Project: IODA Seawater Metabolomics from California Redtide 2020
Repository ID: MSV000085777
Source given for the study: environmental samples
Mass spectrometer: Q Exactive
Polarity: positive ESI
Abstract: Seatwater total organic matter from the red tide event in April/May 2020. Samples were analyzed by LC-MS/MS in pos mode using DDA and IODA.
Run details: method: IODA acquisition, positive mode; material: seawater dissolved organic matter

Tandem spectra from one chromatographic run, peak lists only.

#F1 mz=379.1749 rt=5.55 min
81.071 / 92; 83.050 / 108; 86.097 / 100; 93.070 / 92; 95.050 / 80; 97.065 / 83; 109.065 / 87; 119.086 / 103; 121.065 / 135; 121.102 / 84; 135.080 / 280; 145.101 / 82; 149.096 / 107; 157.101 / 86; 163.075 / 110; 165.055 / 207; 177.091 / 112; 179.071 / 112; 207.065 / 107; 213.090 / 107; 243.102 / 92; 245.081 / 113; 255.137 / 140; 259.133 / 85; 269.155 / 125; 283.133 / 143; 287.165 / 86; 297.149 / 143; 301.144 / 128; 315.159 / 170; 325.143 / 199; 341.171 / 106; 343.155 / 257; 361.126 / 138; 361.166 / 202; 379.174 / 1000

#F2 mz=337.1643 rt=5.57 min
81.070 / 84; 83.050 / 83; 85.029 / 81; 86.097 / 118; 93.070 / 92; 95.050 / 100; 97.065 / 83; 105.070 / 118; 107.086 / 111; 109.065 / 123; 119.086 / 89; 131.086 / 100; 137.060 / 137; 159.117 / 80; 163.112 / 80; 171.117 / 112; 173.096 / 84; 175.112 / 142; 187.112 / 83; 193.123 / 94; 199.112 / 94; 203.107 / 95; 213.127 / 96; 217.122 / 78; 231.102 / 84; 231.138 / 116; 255.137 / 129; 259.133 / 138; 273.149 / 208; 277.144 / 98; 291.123 / 78; 291.159 / 125; 301.143 / 171; 319.117 / 151; 319.154 / 282; 337.162 / 1000

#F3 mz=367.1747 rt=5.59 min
81.070 / 155; 86.097 / 216; 93.071 / 149; 95.050 / 135; 95.086 / 200; 105.070 / 139; 107.086 / 175; 109.065 / 176; 119.086 / 181; 120.081 / 137; 121.065 / 178; 131.085 / 194; 133.102 / 161; 135.081 / 150; 145.101 / 234; 149.096 / 186; 151.076 / 196; 157.102 / 168; 159.117 / 144; 161.096 / 142; 163.076 / 179; 173.096 / 144; 187.112 / 192; 229.123 / 172; 243.139 / 173; 261.148 / 153; 267.138 / 138; 285.149 / 250; 303.123 / 289; 303.160 / 267; 331.116 / 168; 331.154 / 274; 332.156 / 171; 349.129 / 181; 349.167 / 296; 367.172 / 1000

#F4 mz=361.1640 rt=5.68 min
83.050 / 73; 86.097 / 52; 91.055 / 40; 93.070 / 36; 95.050 / 62; 95.086 / 42; 97.065 / 37; 107.086 / 38; 119.086 / 37; 121.065 / 37; 123.081 / 37; 135.081 / 40; 147.081 / 37; 149.060 / 35; 149.097 / 50; 159.081 / 41; 169.101 / 36; 173.097 / 65; 187.112 / 54; 191.070 / 36; 215.107 / 50; 217.087 / 44; 237.127 / 44; 269.154 / 41; 273.118 / 44; 283.133 / 50; 297.149 / 71; 299.164 / 40; 301.145 / 51; 315.159 / 64; 317.137 / 50; 317.173 / 38; 325.177 / 59; 343.119 / 45; 343.157 / 107; 361.163 / 1000

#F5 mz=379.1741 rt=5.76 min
79.055 / 61; 81.070 / 62; 86.097 / 62; 93.070 / 82; 95.050 / 85; 95.086 / 68; 105.070 / 73; 107.086 / 83; 109.065 / 89; 119.086 / 63; 121.101 / 60; 135.080 / 117; 143.086 / 77; 145.101 / 67; 147.081 / 66; 157.102 / 78; 159.080 / 66; 159.116 / 65; 161.096 / 73; 171.056 / 65; 171.117 / 73; 173.096 / 60; 201.128 / 66; 215.106 / 66; 255.139 / 60; 269.153 / 110; 297.149 / 149; 315.159 / 141; 333.171 / 100; 335.147 / 78; 343.116 / 60; 343.155 / 160; 361.125 / 91; 361.163 / 180; 361.202 / 68; 379.174 / 1000

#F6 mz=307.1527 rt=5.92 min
81.071 / 60; 83.050 / 59; 93.070 / 80; 99.045 / 66; 105.070 / 89; 107.086 / 84; 109.065 / 93; 119.086 / 95; 121.101 / 84; 131.086 / 82; 135.081 / 69; 143.085 / 63; 145.101 / 101; 147.081 / 71; 157.101 / 69; 159.080 / 71; 159.117 / 79; 161.060 / 154; 161.096 / 73; 163.075 / 57; 173.096 / 82; 173.133 / 75; 187.112 / 80; 201.091 / 70; 201.127 / 88; 215.107 / 83; 219.138 / 57; 229.121 / 94; 243.137 / 115; 261.112 / 67; 261.149 / 102; 271.134 / 80; 289.106 / 97; 289.143 / 191; 289.180 / 113; 307.152 / 1000

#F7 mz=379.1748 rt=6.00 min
81.071 / 89; 91.055 / 93; 93.070 / 93; 95.050 / 84; 95.086 / 78; 101.060 / 96; 105.070 / 117; 109.065 / 134; 119.086 / 122; 121.065 / 117; 123.081 / 86; 131.086 / 92; 133.102 / 87; 135.081 / 83; 137.060 / 87; 145.101 / 92; 147.081 / 86; 149.060 / 79; 151.076 / 80; 161.096 / 114; 173.096 / 129; 179.034 / 282; 187.112 / 89; 189.091 / 85; 213.128 / 97; 255.138 / 76; 259.097 / 91; 269.154 / 107; 287.165 / 82; 297.149 / 131; 301.144 / 98; 315.159 / 153; 333.168 / 161; 343.154 / 198; 361.165 / 256; 379.173 / 1000

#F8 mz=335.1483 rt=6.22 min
93.070 / 65; 95.050 / 51; 105.070 / 76; 107.086 / 60; 109.065 / 79; 109.102 / 50; 111.081 / 61; 119.086 / 78; 121.102 / 49; 123.081 / 57; 133.101 / 68; 135.081 / 73; 137.060 / 58; 145.101 / 63; 147.080 / 50; 157.102 / 56; 171.117 / 57; 183.117 / 53; 189.091 / 62; 201.127 / 54; 215.107 / 57; 225.128 / 51; 229.122 / 64; 243.138 / 66; 247.133 / 55; 261.111 / 50; 271.134 / 98; 271.169 / 65; 275.128 / 130; 289.144 / 124; 299.128 / 69; 299.165 / 71; 303.898 / 51; 317.138 / 198; 317.175 / 102; 335.147 / 1000

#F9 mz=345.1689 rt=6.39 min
93.070 / 56; 95.050 / 61; 95.086 / 61; 97.065 / 56; 105.070 / 62; 107.086 / 67; 109.065 / 51; 119.086 / 80; 121.065 / 48; 121.102 / 46; 123.080 / 48; 131.085 / 58; 135.081 / 54; 143.086 / 63; 145.102 / 55; 147.081 / 79; 157.102 / 64; 159.118 / 54; 161.096 / 59; 165.055 / 56; 169.102 / 59; 171.117 / 57; 173.096 / 51; 175.112 / 50; 199.112 / 50; 211.112 / 46; 259.133 / 54; 267.111 / 59; 281.154 / 80; 285.148 / 100; 287.128 / 86; 299.164 / 74; 313.118 / 106; 327.122 / 62; 327.161 / 168; 345.169 / 1000

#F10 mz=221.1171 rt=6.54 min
79.055 / 27; 81.071 / 229; 83.050 / 50; 85.029 / 116; 90.977 / 77; 91.055 / 61; 93.070 / 28; 95.086 / 224; 105.070 / 41; 107.086 / 22; 119.086 / 51; 121.029 / 55; 123.044 / 20; 133.065 / 23; 133.101 / 66; 135.080 / 25; 137.060 / 24; 137.096 / 95; 137.133 / 49; 143.086 / 31; 147.080 / 32; 147.117 / 39; 157.101 / 36; 161.060 / 30; 161.096 / 371; 161.132 / 28; 163.075 / 55; 163.111 / 39; 165.055 / 182; 175.112 / 99; 179.106 / 57; 185.136 / 110; 189.055 / 96; 203.107 / 226; 203.144 / 22; 221.113 / 1000

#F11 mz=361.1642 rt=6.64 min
81.070 / 45; 83.050 / 37; 91.055 / 53; 95.050 / 59; 105.070 / 45; 107.086 / 49; 109.065 / 58; 119.086 / 53; 125.060 / 45; 131.086 / 46; 133.065 / 40; 133.102 / 38; 135.081 / 50; 137.060 / 42; 145.102 / 50; 148.076 / 105; 149.096 / 45; 157.102 / 39; 159.081 / 41; 161.096 / 46; 163.111 / 61; 173.096 / 112; 183.117 / 38; 185.096 / 40; 187.112 / 39; 215.107 / 37; 269.154 / 88; 297.150 / 74; 299.163 / 47; 301.144 / 46; 315.158 / 48; 317.172 / 53; 325.144 / 67; 343.116 / 44; 343.154 / 128; 361.162 / 1000

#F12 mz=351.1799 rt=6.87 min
81.070 / 161; 91.055 / 152; 93.070 / 174; 95.050 / 173; 95.086 / 199; 105.071 / 251; 107.086 / 205; 109.065 / 248; 109.102 / 149; 117.070 / 130; 119.086 / 159; 121.102 / 131; 123.081 / 140; 131.086 / 193; 133.102 / 145; 135.081 / 134; 145.101 / 143; 147.081 / 148; 149.096 / 197; 157.102 / 180; 161.096 / 181; 163.076 / 156; 171.117 / 127; 175.112 / 149; 177.091 / 149; 185.133 / 131; 217.122 / 143; 273.148 / 256; 287.164 / 231; 301.143 / 183; 315.120 / 149; 315.159 / 294; 315.195 / 128; 333.169 / 342; 333.206 / 169; 351.178 / 1000

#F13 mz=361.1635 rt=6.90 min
83.050 / 78; 91.055 / 61; 93.070 / 80; 95.050 / 65; 105.070 / 73; 107.086 / 65; 109.029 / 67; 109.065 / 66; 119.086 / 84; 121.029 / 57; 123.081 / 56; 131.086 / 62; 133.065 / 55; 133.102 / 65; 137.060 / 64; 145.102 / 56; 147.081 / 54; 157.041 / 179; 157.102 / 67; 159.080 / 68; 161.097 / 71; 173.096 / 145; 255.139 / 55; 259.133 / 54; 269.154 / 71; 283.133 / 68; 285.113 / 80; 297.148 / 95; 301.144 / 76; 315.160 / 68; 325.146 / 91; 325.183 / 78; 329.174 / 66; 343.154 / 168; 343.191 / 60; 361.162 / 1000

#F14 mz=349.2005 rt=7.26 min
79.055 / 138; 81.070 / 139; 91.055 / 117; 93.070 / 188; 95.050 / 111; 95.086 / 114; 104.107 / 192; 105.070 / 110; 107.086 / 132; 109.065 / 129; 109.102 / 124; 119.086 / 148; 121.065 / 126; 121.101 / 152; 123.080 / 123; 133.101 / 142; 135.080 / 142; 143.086 / 103; 145.101 / 154; 147.080 / 109; 149.097 / 120; 151.075 / 93; 157.101 / 87; 161.096 / 105; 163.075 / 118; 167.107 / 171; 175.076 / 81; 201.127 / 81; 229.123 / 85; 257.153 / 89; 285.148 / 111; 303.159 / 108; 313.180 / 170; 331.153 / 172; 331.190 / 232; 349.198 / 1000

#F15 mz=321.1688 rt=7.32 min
81.070 / 59; 91.055 / 63; 93.070 / 88; 95.049 / 71; 95.086 / 99; 99.044 / 51; 107.086 / 84; 109.065 / 113; 109.101 / 68; 119.086 / 94; 121.065 / 70; 121.101 / 69; 131.085 / 59; 133.101 / 80; 135.081 / 74; 137.060 / 162; 145.101 / 60; 149.096 / 76; 157.101 / 55; 159.117 / 53; 163.112 / 54; 175.111 / 72; 187.111 / 66; 189.091 / 52; 193.123 / 76; 201.127 / 66; 215.143 / 56; 229.123 / 53; 243.138 / 72; 257.153 / 107; 261.148 / 75; 275.165 / 98; 285.149 / 83; 303.159 / 227; 303.195 / 62; 321.167 / 1000

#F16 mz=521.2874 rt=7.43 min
79.055 / 379; 81.070 / 690; 91.055 / 462; 93.070 / 629; 95.086 / 721; 105.070 / 545; 107.049 / 338; 107.086 / 612; 109.101 / 693; 117.070 / 421; 119.086 / 1000; 121.102 / 360; 129.070 / 352; 131.086 / 496; 133.101 / 640; 135.081 / 386; 135.117 / 331; 137.096 / 352; 143.085 / 496; 145.101 / 619; 147.081 / 767; 147.117 / 324; 161.096 / 558; 165.091 / 405; 187.148 / 415; 189.091 / 634; 189.164 / 626; 201.068 / 860; 207.101 / 583; 207.174 / 566; 243.078 / 378; 243.121 / 466; 279.100 / 438; 395.259 / 362; 413.268 / 376; 431.280 / 397

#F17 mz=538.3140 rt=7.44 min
81.070 / 487; 91.055 / 313; 93.070 / 541; 95.086 / 652; 105.070 / 428; 107.086 / 507; 109.101 / 653; 117.070 / 302; 119.086 / 749; 129.070 / 353; 131.086 / 391; 133.101 / 510; 135.117 / 312; 143.086 / 479; 145.101 / 489; 147.080 / 568; 161.096 / 431; 165.091 / 415; 185.133 / 393; 187.148 / 391; 189.091 / 663; 189.164 / 661; 201.068 / 829; 207.101 / 554; 207.174 / 735; 225.112 / 486; 243.079 / 399; 243.121 / 529; 261.090 / 325; 279.099 / 885; 395.258 / 665; 413.269 / 722; 431.280 / 733; 467.253 / 393; 485.267 / 302; 538.310 / 1000

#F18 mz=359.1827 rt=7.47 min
79.055 / 52; 81.070 / 61; 91.055 / 60; 93.071 / 71; 95.050 / 45; 95.086 / 53; 97.065 / 44; 105.070 / 74; 107.086 / 48; 109.065 / 45; 109.102 / 32; 111.081 / 41; 113.060 / 27; 117.070 / 54; 119.086 / 80; 121.065 / 50; 121.102 / 31; 129.070 / 29; 131.086 / 67; 133.101 / 48; 135.081 / 37; 143.086 / 42; 145.101 / 55; 147.081 / 44; 149.096 / 35; 157.102 / 39; 159.117 / 50; 169.102 / 33; 171.117 / 33; 173.097 / 34; 175.112 / 29; 181.102 / 28; 256.228 / 52; 341.139 / 37; 341.174 / 38; 359.183 / 1000

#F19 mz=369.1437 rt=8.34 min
95.087 / 21; 107.087 / 21; 109.066 / 20; 119.086 / 22; 133.102 / 20; 179.105 / 35; 223.094 / 1000; 333.168 / 289; 369.141 / 402

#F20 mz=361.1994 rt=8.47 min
79.055 / 144; 81.071 / 122; 91.055 / 119; 93.070 / 113; 95.050 / 69; 95.086 / 96; 97.065 / 68; 105.070 / 117; 107.049 / 71; 107.086 / 106; 109.065 / 87; 109.102 / 81; 117.070 / 97; 119.086 / 132; 121.065 / 60; 121.102 / 89; 123.081 / 59; 129.070 / 75; 131.086 / 116; 133.101 / 94; 135.080 / 78; 143.086 / 63; 145.101 / 104; 147.080 / 70; 149.096 / 67; 157.102 / 71; 159.081 / 64; 161.096 / 77; 169.101 / 61; 185.096 / 60; 227.143 / 64; 269.154 / 66; 325.143 / 100; 343.154 / 59; 343.190 / 66; 361.199 / 1000

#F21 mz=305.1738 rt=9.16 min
79.055 / 63; 81.070 / 80; 91.055 / 80; 93.070 / 78; 95.050 / 62; 95.086 / 87; 105.070 / 62; 107.086 / 74; 109.065 / 99; 109.102 / 48; 117.070 / 57; 119.086 / 48; 121.065 / 112; 121.101 / 69; 123.044 / 44; 131.085 / 48; 133.101 / 78; 135.081 / 71; 143.086 / 48; 145.101 / 60; 147.081 / 54; 151.076 / 51; 157.102 / 63; 159.080 / 45; 159.117 / 63; 163.076 / 48; 171.118 / 61; 187.112 / 47; 241.159 / 46; 245.154 / 49; 259.169 / 51; 269.153 / 61; 273.146 / 93; 287.164 / 101; 287.200 / 65; 305.173 / 1000

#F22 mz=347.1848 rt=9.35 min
79.055 / 266; 81.071 / 402; 91.055 / 306; 93.070 / 359; 101.060 / 347; 105.070 / 355; 107.086 / 379; 109.065 / 274; 119.086 / 371; 121.065 / 250; 121.101 / 375; 129.055 / 310; 131.086 / 343; 133.102 / 299; 135.080 / 283; 137.096 / 265; 143.085 / 254; 145.101 / 304; 149.060 / 259; 149.096 / 275; 157.101 / 974; 159.117 / 236; 161.096 / 275; 163.075 / 240; 165.091 / 240; 171.117 / 256; 173.133 / 482; 199.112 / 219; 203.106 / 253; 209.080 / 278; 269.154 / 306; 283.169 / 533; 301.180 / 254; 311.164 / 480; 329.174 / 326; 347.183 / 1000

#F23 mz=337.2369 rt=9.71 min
79.055 / 765; 81.071 / 691; 83.050 / 173; 91.055 / 620; 93.070 / 828; 95.050 / 181; 95.086 / 772; 97.065 / 468; 105.070 / 588; 107.086 / 500; 109.102 / 245; 117.070 / 262; 119.086 / 739; 121.065 / 182; 121.101 / 607; 123.081 / 322; 129.070 / 167; 131.086 / 565; 133.101 / 767; 135.117 / 718; 143.085 / 208; 145.101 / 589; 147.081 / 181; 147.117 / 333; 157.101 / 257; 159.117 / 457; 161.096 / 209; 161.133 / 507; 171.117 / 276; 173.133 / 341; 175.148 / 191; 183.117 / 165; 185.133 / 203; 301.215 / 332; 319.227 / 221; 337.236 / 1000

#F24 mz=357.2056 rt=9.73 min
79.055 / 219; 81.071 / 241; 91.055 / 233; 93.071 / 233; 95.050 / 147; 95.086 / 202; 105.070 / 247; 107.050 / 162; 107.086 / 167; 109.065 / 194; 109.101 / 98; 117.070 / 196; 119.086 / 177; 121.065 / 128; 121.101 / 123; 123.081 / 118; 129.070 / 164; 131.086 / 202; 133.065 / 137; 133.101 / 194; 135.081 / 159; 143.086 / 181; 145.101 / 158; 147.081 / 160; 149.060 / 129; 149.096 / 107; 151.075 / 142; 155.085 / 108; 157.101 / 148; 161.096 / 122; 163.076 / 152; 169.101 / 128; 173.096 / 124; 187.112 / 108; 339.193 / 257; 357.202 / 1000

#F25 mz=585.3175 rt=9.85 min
79.055 / 22; 81.070 / 31; 93.070 / 29; 95.050 / 29; 95.086 / 28; 97.065 / 23; 105.070 / 32; 107.086 / 25; 109.065 / 26; 109.102 / 25; 119.086 / 29; 123.080 / 21; 131.086 / 33; 133.102 / 22; 255.121 / 37; 283.115 / 177; 317.208 / 55; 487.341 / 25; 531.330 / 34; 549.340 / 1000; 585.317 / 848

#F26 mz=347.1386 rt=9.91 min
79.055 / 890; 81.071 / 941; 83.086 / 598; 91.055 / 883; 93.071 / 1000; 95.050 / 588; 95.086 / 650; 97.065 / 632; 99.081 / 930; 101.097 / 508; 105.070 / 919; 107.086 / 796; 109.065 / 714; 109.102 / 525; 117.070 / 587; 119.086 / 959; 121.065 / 505; 121.101 / 554; 123.081 / 434; 129.070 / 539; 131.086 / 932; 133.101 / 750; 135.081 / 466; 143.085 / 665; 145.101 / 698; 147.080 / 760; 149.060 / 437; 149.096 / 730; 157.102 / 564; 159.117 / 501; 161.096 / 661; 171.117 / 540; 173.133 / 436; 247.050 / 658; 297.186 / 419; 311.163 / 507

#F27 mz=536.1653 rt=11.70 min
91.058 / 123; 149.045 / 182; 167.055 / 252; 221.085 / 32; 223.064 / 42; 225.043 / 47; 239.095 / 70; 281.051 / 131; 283.031 / 67; 299.062 / 1000; 344.976 / 141; 359.028 / 85; 415.037 / 114; 503.108 / 44

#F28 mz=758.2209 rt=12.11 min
91.058 / 355; 149.045 / 204; 167.055 / 313; 221.085 / 102; 225.043 / 178; 227.023 / 37; 239.095 / 238; 268.979 / 27; 281.051 / 131; 283.031 / 57; 285.009 / 97; 299.062 / 1000; 324.987 / 26; 341.019 / 32; 342.998 / 43; 344.976 / 150; 355.070 / 107; 359.028 / 363; 415.037 / 113; 429.089 / 90; 503.104 / 49

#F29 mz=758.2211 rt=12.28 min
91.058 / 375; 114.073 / 23; 149.045 / 198; 167.056 / 356; 221.085 / 86; 225.043 / 242; 227.022 / 40; 239.095 / 235; 268.978 / 25; 281.051 / 111; 283.031 / 70; 285.009 / 103; 295.104 / 25; 299.062 / 1000; 324.988 / 44; 341.017 / 39; 342.998 / 51; 344.976 / 149; 355.070 / 143; 359.028 / 383; 415.036 / 109; 418.995 / 22; 429.089 / 92; 503.106 / 48
